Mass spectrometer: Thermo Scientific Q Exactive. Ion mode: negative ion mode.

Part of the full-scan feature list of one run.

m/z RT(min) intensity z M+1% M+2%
236.030 13.52 1.3e5 - - -
361.138 13.52 1.3e5 - - -
355.088 13.56 1.7e5 - - -
190.036 13.56 1.7e5 - - -
197.022 13.56 1.5e5 - - -
98.967 13.56 1.4e5 - - -
256.096 13.56 1.3e5 - - -
540.053 13.59 7.7e5 1 18 -
289.010 13.59 6.3e5 2 18 -
535.084 13.59 5.7e5 2 38 -
187.109 13.61 6.0e5 - - -
234.976 13.61 1.4e5 - - -
244.952 13.61 1.3e5 - - -
106.041 13.64 3.3e5 - - -
162.893 13.64 1.4e5 - - -
487.100 13.64 1.3e5 - - -
445.053 13.67 4.8e5 - - -
229.012 13.67 2.9e5 - - -
287.100 13.67 2.6e5 - - -
508.012 13.67 2.3e5 1 34 -
547.121 13.67 1.6e5 - - -
652.171 13.67 1.4e5 - - -
117.929 13.69 2.9e5 - - -
689.046 13.69 2.6e5 - - -
322.044 13.69 2.3e5 - - -
633.128 13.69 2.2e5 - - -
604.070 13.69 2.1e5 - - -
294.984 13.69 1.5e5 - - -
639.104 13.73 8.1e5 1 65 23
402.995 13.73 8.0e5 - - -
335.024 13.73 7.1e5 2 24 -
158.939 13.73 6.0e5 - - -
481.000 13.73 5.6e5 1 18 49
289.033 13.73 3.4e5 - - -
306.067 13.73 3.4e5 2 30 -
541.021 13.73 3.0e5 - - -
668.564 13.73 3.0e5 - - -
640.604 13.73 2.8e5 2 65 -
667.566 13.73 2.5e5 - - -
401.130 13.73 1.9e5 - - -
336.024 13.73 1.8e5 - - -
543.016 13.73 1.6e5 - - -
691.042 13.73 1.5e5 - - -
341.109 13.73 1.4e5 - - -
294.484 13.75 8.8e5 - - -
527.956 13.75 7.2e5 1 30 -
264.473 13.75 7.1e5 - - -
516.973 13.75 6.7e5 - - -
217.003 13.75 6.2e5 - - -
362.051 13.75 5.4e5 - - -
586.526 13.75 4.2e5 2 45 -
311.469 13.75 3.8e5 - - -
402.011 13.75 2.7e5 - - -
174.992 13.75 2.4e5 - - -
306.961 13.75 1.3e5 - - -
765.041 13.78 7.1e5 1 20 37
709.121 13.78 6.4e5 1 24 13
239.016 13.78 5.3e5 - - -
466.107 13.78 2.2e5 - - -
184.001 13.78 1.9e5 - - -
191.105 13.78 1.8e5 - - -
252.992 13.78 1.7e5 - - -
382.017 13.78 1.6e5 - - -
251.103 13.78 1.4e5 - - -
238.981 13.81 8.7e5 1 13 37
313.462 13.81 5.6e5 - - -
281.972 13.81 5.2e5 2 36 -
523.998 13.81 4.7e5 - - -
370.978 13.81 4.3e5 - - -
723.911 13.81 4.2e5 1 22 -
178.960 13.81 3.8e5 1 9 12
564.951 13.81 3.2e5 1 51 -
289.115 13.81 3.0e5 - - -
251.961 13.81 3.0e5 2 28 -
338.988 13.81 2.7e5 - - -
282.962 13.81 2.7e5 - - -
454.976 13.81 2.3e5 - - -
361.953 13.81 2.1e5 - - -
202.012 13.81 2.1e5 - - -
863.018 13.81 1.8e5 - - -
194.900 13.81 1.8e5 - - -
807.096 13.81 1.6e5 - - -
254.958 13.81 1.4e5 - - -
523.057 13.81 1.3e5 - - -
840.044 13.81 1.3e5 - - -
300.950 13.84 7.1e5 2 19 -
701.942 13.84 4.5e5 1 22 -
195.032 13.84 3.9e5 - - -
243.039 13.84 1.7e5 - - -
232.902 13.84 1.5e5 - - -
621.975 13.84 1.4e5 - - -
799.918 13.84 1.3e5 - - -
602.907 13.84 1.2e5 - - -
78.936 13.87 8.0e5 - - -
195.036 13.87 4.0e5 - - -
197.895 13.87 4.0e5 - - -
134.943 13.87 3.1e5 - - -
580.938 13.87 3.0e5 - - -
161.045 13.87 2.9e5 - - -
314.893 13.87 2.4e5 - - -
349.938 13.87 2.4e5 - - -
510.844 13.87 1.5e5 - - -
175.946 13.87 1.4e5 - - -
264.952 13.87 1.3e5 - - -
276.937 13.90 4.7e5 1 8 22
510.860 13.90 4.2e5 - - -
684.831 13.90 4.1e5 - - -
412.869 13.90 3.7e5 1 11 -
392.904 13.90 3.4e5 - - -
198.983 13.90 3.0e5 - - -
178.884 13.90 2.5e5 - - -
126.905 13.90 2.3e5 - - -
490.881 13.90 1.7e5 - - -
404.053 13.90 1.5e5 - - -
294.872 13.90 1.4e5 - - -
374.913 13.90 1.3e5 - - -
288.996 13.90 1.3e5 - - -
159.965 13.92 9.3e5 - - -
78.982 13.92 6.2e5 - - -
198.918 13.92 6.1e5 - - -
97.974 13.92 6.0e5 - - -
125.900 13.92 3.9e5 - - -
414.845 13.92 2.4e5 - - -
608.836 13.92 2.2e5 - - -
292.761 13.92 2.0e5 - - -
782.808 13.92 1.5e5 - - -
293.087 13.92 1.4e5 - - -
78.937 13.95 5.6e5 - - -
481.977 13.95 5.0e5 1 10 -
194.861 13.95 4.7e5 - - -
281.480 13.95 3.2e5 2 23 -
176.862 13.95 2.1e5 - - -
292.766 13.95 1.4e5 - - -
512.822 13.98 3.8e5 - - -
300.458 13.98 2.3e5 - - -
177.010 13.98 1.6e5 - - -
521.983 14.01 9.9e5 1 12 -
442.017 14.01 5.0e5 1 13 -
320.461 14.01 4.6e5 2 29 -
619.960 14.01 1.5e5 - - -
641.929 14.01 1.2e5 - - -
301.483 14.04 7.4e5 2 23 -
271.473 14.04 4.2e5 2 29 -
387.117 14.04 3.9e5 1 17 -
610.799 14.04 2.6e5 - - -
431.026 14.07 2.2e5 - - -
119.976 14.07 1.6e5 - - -
393.070 14.07 1.6e5 - - -
308.978 14.07 1.4e5 - - -
96.941 14.10 3.6e5 - - -
271.022 14.10 3.1e5 - - -
154.027 14.10 1.4e5 - - -
237.988 14.13 2.0e5 - - -
423.030 14.16 8.6e5 1 14 -
521.006 14.16 1.3e5 - - -
106.041 14.18 8.3e5 1 6 -
107.036 14.18 1.6e5 - - -
147.946 14.21 1.2e5 - - -
346.986 14.24 1.6e5 - - -
96.939 14.30 8.5e5 - - -
217.119 14.30 1.7e5 - - -
78.982 14.30 1.6e5 - - -
125.900 14.33 2.5e5 - - -
96.939 14.38 7.8e5 - - -
378.012 14.38 4.0e5 - - -
274.141 14.38 1.6e5 - - -
244.059 14.41 7.3e5 1 8 -
97.001 14.41 6.8e5 - - -
122.985 14.41 2.8e5 - - -
182.059 14.44 4.7e5 - - -
475.989 14.44 1.7e5 - - -
96.938 14.50 5.7e5 - - -
125.900 14.64 1.9e5 - - -
231.135 14.70 1.9e5 - - -
337.001 14.72 2.3e5 - - -
96.939 14.75 5.0e5 - - -
97.001 14.89 4.6e5 - - -
98.974 14.92 3.9e5 - - -
176.984 14.92 1.3e5 - - -
336.887 15.02 1.5e5 - - -
161.108 15.02 1.4e5 - - -
96.939 15.03 4.3e5 - - -
96.999 15.03 2.1e5 - - -
125.900 15.03 1.8e5 - - -
156.005 15.05 1.7e5 - - -
100.986 15.05 1.5e5 - - -
98.974 15.06 3.7e5 - - -
97.000 15.08 4.1e5 - - -
181.947 15.11 1.4e5 - - -
96.939 15.12 4.1e5 - - -
156.998 15.13 2.4e5 - - -
97.001 15.16 4.0e5 - - -
72.009 15.18 2.8e5 - - -
125.900 15.19 1.8e5 - - -
96.939 15.20 4.0e5 - - -
76.970 15.21 3.2e5 - - -
97.000 15.24 3.8e5 - - -
97.000 15.27 3.5e5 - - -
125.900 15.28 1.6e5 - - -
123.989 15.28 1.4e5 - - -
